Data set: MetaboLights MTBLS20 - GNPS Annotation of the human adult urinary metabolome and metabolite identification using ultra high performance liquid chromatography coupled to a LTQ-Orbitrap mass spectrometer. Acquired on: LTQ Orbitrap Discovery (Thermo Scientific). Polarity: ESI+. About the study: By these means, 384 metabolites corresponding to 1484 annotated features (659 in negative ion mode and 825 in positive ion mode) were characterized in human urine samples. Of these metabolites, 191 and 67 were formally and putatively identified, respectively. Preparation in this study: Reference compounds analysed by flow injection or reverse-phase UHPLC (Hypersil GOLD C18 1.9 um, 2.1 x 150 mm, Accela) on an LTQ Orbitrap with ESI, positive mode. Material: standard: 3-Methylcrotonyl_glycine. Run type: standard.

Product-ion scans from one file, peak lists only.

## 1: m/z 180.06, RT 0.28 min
80.52 6
80.52 37
80.53 10
86.04 6
86.07 12
86.09 7
86.10 6
131.14 6
136.76 6
146.12 7
154.58 7
162.05 6
163.81 7
165.47 16
169.86 25
176.47 7
176.50 6
180.06 100

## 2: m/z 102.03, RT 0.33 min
51.55 5
61.01 100
63.64 4
64.23 4
70.01 18
70.65 4
80.52 5
80.53 14
80.54 5
81.52 40
84.42 5
86.07 11
86.08 4
86.09 19
86.10 4
86.11 18
86.13 4
90.52 5

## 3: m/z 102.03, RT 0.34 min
61.01 100
63.64 5
64.23 5
70.01 13
80.52 21
80.53 6
80.54 6
81.52 40
84.43 4
85.73 6
86.07 5
86.09 5
86.10 5
86.11 11
86.48 4
89.49 5
90.53 5
91.64 5

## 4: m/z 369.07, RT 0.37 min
136.75 3
169.86 4
189.12 6
189.13 6
193.70 5
201.36 6
201.45 2
215.59 2
230.01 11
281.09 100
287.03 8
316.76 3
316.81 3
322.11 15
322.15 3
325.08 25
337.70 9
351.06 4

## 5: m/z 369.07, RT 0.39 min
135.12 3
165.47 3
169.86 3
189.12 14
193.69 4
201.36 8
201.45 3
230.01 12
281.09 100
287.03 8
304.01 4
316.81 3
316.85 3
322.09 7
322.12 11
325.08 25
337.69 4
351.06 4

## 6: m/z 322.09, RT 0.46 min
80.53 56
80.53 37
86.09 17
86.11 20
169.86 51
189.12 100
189.18 18
193.62 13
193.70 18
201.35 18
201.37 22
259.75 12
304.06 16
316.79 41
316.84 18
322.05 15
322.12 70
322.16 12

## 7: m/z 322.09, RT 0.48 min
80.53 55
86.10 10
154.58 10
165.47 16
169.86 12
176.50 15
189.06 16
189.12 100
189.18 21
189.22 11
193.69 14
201.35 18
201.37 16
215.62 11
241.53 14
316.80 31
316.86 16
322.11 85

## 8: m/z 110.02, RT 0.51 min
68.99 12
72.81 2
78.00 8
80.52 9
80.53 1
80.98 2
83.00 38
84.42 1
86.06 2
86.09 3
86.11 2
88.97 1
89.01 2
89.46 8
89.51 100
93.52 2
97.00 2
98.51 14

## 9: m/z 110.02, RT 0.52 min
54.40 1
56.68 1
67.32 2
68.99 12
73.54 1
78.00 7
80.52 2
80.53 13
80.53 3
83.00 37
86.06 2
86.09 3
86.11 3
89.01 2
89.46 7
89.51 100
93.51 1
98.51 13

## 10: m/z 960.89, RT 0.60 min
304.07 5
304.22 5
316.81 5
316.86 11
322.05 9
322.10 100
337.72 20
397.18 7
397.28 9
397.34 7
459.66 15
540.47 6
643.51 5
661.91 26
774.78 9
960.81 7
961.01 10
961.24 8

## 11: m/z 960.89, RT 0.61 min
304.04 11
316.80 23
322.10 100
322.14 11
337.69 16
353.80 7
397.09 15
397.17 11
429.38 8
459.64 22
524.52 10
540.53 9
643.29 11
655.20 9
661.87 32
774.78 7
960.90 16
961.12 8

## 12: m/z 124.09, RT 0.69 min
56.13 10
58.28 10
61.34 8
61.93 7
70.65 8
73.84 8
75.47 7
80.52 100
86.07 14
86.09 21
86.11 15
86.14 7
92.79 8
97.91 7
107.80 7
115.15 7
115.17 8
124.09 90

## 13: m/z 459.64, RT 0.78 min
165.48 13
169.86 16
173.87 8
184.91 7
189.05 7
189.12 51
189.18 8
193.70 7
193.78 9
201.36 34
201.45 14
204.30 9
316.82 22
322.05 11
322.10 100
397.07 18
397.11 19
459.67 50

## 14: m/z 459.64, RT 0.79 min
154.57 8
165.47 17
169.86 30
189.06 10
189.12 53
189.18 9
193.70 18
193.78 8
201.35 11
201.36 9
201.37 9
304.03 9
316.88 11
322.10 100
322.15 8
337.70 24
397.13 12
459.65 11

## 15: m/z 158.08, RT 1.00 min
51.55 3
67.32 3
80.52 7
80.52 8
80.53 3
83.05 100
86.07 5
86.09 4
86.11 4
106.99 2
115.12 2
115.14 3
116.98 15
131.14 3
135.11 2
136.75 4
154.58 3
158.00 15

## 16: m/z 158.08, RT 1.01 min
51.55 3
58.65 4
80.52 19
80.53 7
80.54 3
80.99 3
83.05 100
86.06 6
86.07 3
86.09 5
86.10 2
106.99 3
115.13 3
115.14 3
116.98 13
136.75 4
138.32 4
154.57 3

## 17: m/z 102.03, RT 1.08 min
51.55 5
58.65 6
61.01 100
64.23 5
66.61 5
70.01 17
73.54 5
80.52 8
80.52 11
80.53 5
80.98 4
81.52 37
84.42 6
86.09 7
86.09 5
86.11 7
86.47 5
90.53 7

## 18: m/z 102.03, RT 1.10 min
53.25 4
54.40 4
55.58 5
61.01 100
63.64 5
64.23 4
70.01 16
78.08 5
80.52 4
80.52 25
80.53 20
80.53 6
81.52 43
86.07 7
86.08 4
86.09 11
86.11 8
90.53 5

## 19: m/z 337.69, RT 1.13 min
80.52 19
80.52 63
86.06 18
86.09 15
165.47 16
169.86 52
189.12 100
193.62 19
193.70 36
201.36 66
201.45 17
215.60 17
259.74 16
304.03 23
316.85 34
322.08 74
322.10 65
337.69 41

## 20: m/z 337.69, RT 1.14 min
80.52 67
86.06 16
86.07 13
86.09 18
135.11 15
136.75 22
169.86 27
189.12 88
193.69 32
193.77 22
201.36 44
210.40 16
259.75 18
304.01 12
316.87 26
322.09 100
322.13 36
337.69 30

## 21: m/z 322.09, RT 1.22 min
80.52 59
86.06 21
86.09 32
86.11 25
146.11 11
154.58 11
163.81 11
165.47 17
173.88 11
189.12 100
193.62 13
193.70 40
193.78 19
201.36 23
215.59 15
304.02 11
316.84 23
322.09 98

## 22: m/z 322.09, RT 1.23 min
86.09 7
136.75 9
163.80 8
165.47 15
169.86 12
189.06 11
189.12 62
189.18 11
193.70 10
197.04 10
201.36 38
201.45 13
204.29 8
241.52 9
269.30 7
316.86 32
322.05 17
322.09 100

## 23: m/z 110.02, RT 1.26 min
58.28 2
67.32 3
68.99 14
78.00 8
80.52 8
80.52 9
80.99 2
83.00 41
86.05 2
86.07 2
86.08 2
86.09 3
86.09 2
86.11 4
86.13 2
89.51 100
97.00 2
98.51 13

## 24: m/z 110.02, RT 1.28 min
56.12 2
58.65 1
64.23 2
67.41 1
68.99 15
78.00 7
80.52 2
80.52 10
80.53 3
83.00 39
86.06 3
86.09 1
86.09 2
86.11 2
89.01 2
89.51 100
97.00 3
98.51 13

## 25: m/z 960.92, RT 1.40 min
304.03 14
316.83 20
316.86 13
322.09 100
337.70 34
391.26 8
397.06 24
429.41 15
459.64 41
460.51 9
540.43 10
540.51 17
584.46 13
643.21 16
643.40 8
661.84 12
774.80 11
960.87 55

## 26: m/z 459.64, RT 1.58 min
136.75 19
165.48 14
169.87 22
173.89 13
189.06 15
189.12 91
189.19 17
201.28 16
201.34 14
201.36 48
215.60 14
316.79 18
316.84 27
322.04 14
322.10 100
322.14 14
337.70 28
459.64 35

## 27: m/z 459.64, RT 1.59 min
169.86 35
189.06 10
189.12 57
189.18 10
193.69 8
201.28 9
201.34 8
201.36 33
201.45 7
225.16 9
259.76 8
316.83 26
322.09 100
322.14 7
337.71 14
391.24 10
397.10 19
459.66 10

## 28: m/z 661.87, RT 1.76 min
189.06 21
189.12 100
189.19 16
193.70 15
201.36 57
201.45 23
316.85 34
316.89 26
322.08 76
337.70 23
397.13 19
397.19 17
397.28 14
459.64 83
524.55 15
643.30 14
643.55 16
661.90 28

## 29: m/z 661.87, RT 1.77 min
189.06 17
189.13 80
189.20 16
193.70 18
201.28 15
201.36 45
316.84 39
316.89 14
322.05 16
322.09 100
322.13 25
337.70 20
397.18 13
397.33 23
429.39 14
459.66 18
541.82 14
661.90 42

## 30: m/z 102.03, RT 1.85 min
61.01 100
70.01 16
75.74 3
78.87 4
80.52 28
80.53 4
80.98 4
81.00 3
81.52 36
86.06 8
86.09 10
86.11 9
86.14 4
87.81 3
93.51 3
97.81 5
99.26 3
102.41 7

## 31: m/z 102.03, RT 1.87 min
51.54 5
52.60 4
53.76 4
61.01 100
70.01 16
80.52 30
80.53 16
80.99 4
81.52 41
86.04 4
86.09 8
86.11 12
86.13 4
86.13 4
86.47 4
90.53 4
91.63 4
93.31 3

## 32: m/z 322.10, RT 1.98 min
80.53 43
86.07 12
86.11 12
136.75 18
138.32 12
169.87 23
189.03 13
189.06 21
189.12 100
189.19 21
201.37 13
215.59 21
225.15 15
304.03 15
316.82 22
316.85 17
322.11 73
322.16 19

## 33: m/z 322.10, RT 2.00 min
80.52 27
80.53 53
86.09 14
86.11 20
163.80 11
169.87 23
189.12 99
193.62 14
193.70 37
193.78 16
201.36 25
304.01 13
304.06 23
316.80 16
316.83 19
316.87 13
322.06 19
322.11 100
